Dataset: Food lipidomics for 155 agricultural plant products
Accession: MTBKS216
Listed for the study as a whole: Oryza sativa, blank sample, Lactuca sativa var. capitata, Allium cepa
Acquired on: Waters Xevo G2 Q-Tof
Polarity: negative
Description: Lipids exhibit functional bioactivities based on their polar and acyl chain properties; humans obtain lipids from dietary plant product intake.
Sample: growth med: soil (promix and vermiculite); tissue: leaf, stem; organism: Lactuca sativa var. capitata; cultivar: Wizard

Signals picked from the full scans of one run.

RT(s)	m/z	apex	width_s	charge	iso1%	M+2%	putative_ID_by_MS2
331	824.614	6.9e2	7	-	-	-
333	937.535	6.1e4	6	1	74	43
333	954.522	2.9e3	6	1	63	42
333	975.563	1.7e3	7	-	-	-
333	927.507	1.5e3	6	-	-	-
333	990.507	9.9e2	7	-	-	-
333	928.507	1.4e3	6	-	-	-
333	979.552	9.0e2	5	-	-	-
333	988.560	7.8e2	6	-	-	-
334	954.531	2.6e3	8	1	72	48
334	976.560	1.9e3	6	1	72	-
334	952.551	1.3e3	5	-	-	-
335	872.687	9.5e2	6	-	-	-
336	930.516	7.1e2	5	1	63	-
337	684.609	1.9e3	5	1	41	-
337	714.628	7.6e2	6	-	-	-
337	684.618	1.6e3	5	1	49	-
337	561.487	1.3e3	7	1	40	-
338	871.624	9.3e2	5	-	-	-
338	881.650	6.4e3	6	1	57	17
341	726.627	4.3e4	6	1	48	12	Cer 42:1;O4, C42H83NO5 [M+HCOO]-
341	680.620	2.4e4	6	1	44	11	C42H83NO5 [M-H]-
341	716.598	1.1e4	8	1	49	45	C42H83NO5 [M+Cl]-
341	743.617	1.0e4	8	1	49	16
341	778.586	3.3e3	8	-	-	-
341	764.653	3.0e3	6	-	-	-
341	766.638	2.0e3	6	1	36	56
341	696.620	1.8e3	7	-	-	-
341	1398.210	9.2e2	6	-	-	-
341	860.472	8.2e2	6	1	46	-
341	795.623	7.8e2	7	-	-	-
344	797.608	2.3e3	7	-	-	-
344	559.478	2.0e3	7	-	-	-
344	968.676	1.3e3	7	1	32	-
345	423.421	1.1e4	5	1	26	-
345	916.711	4.6e3	7	1	47	19
345	906.684	2.4e3	4	1	63	52
345	933.697	1.4e3	4	1	54	-
345	825.627	9.6e2	7	1	57	-
346	824.613	1.9e3	7	-	-	-
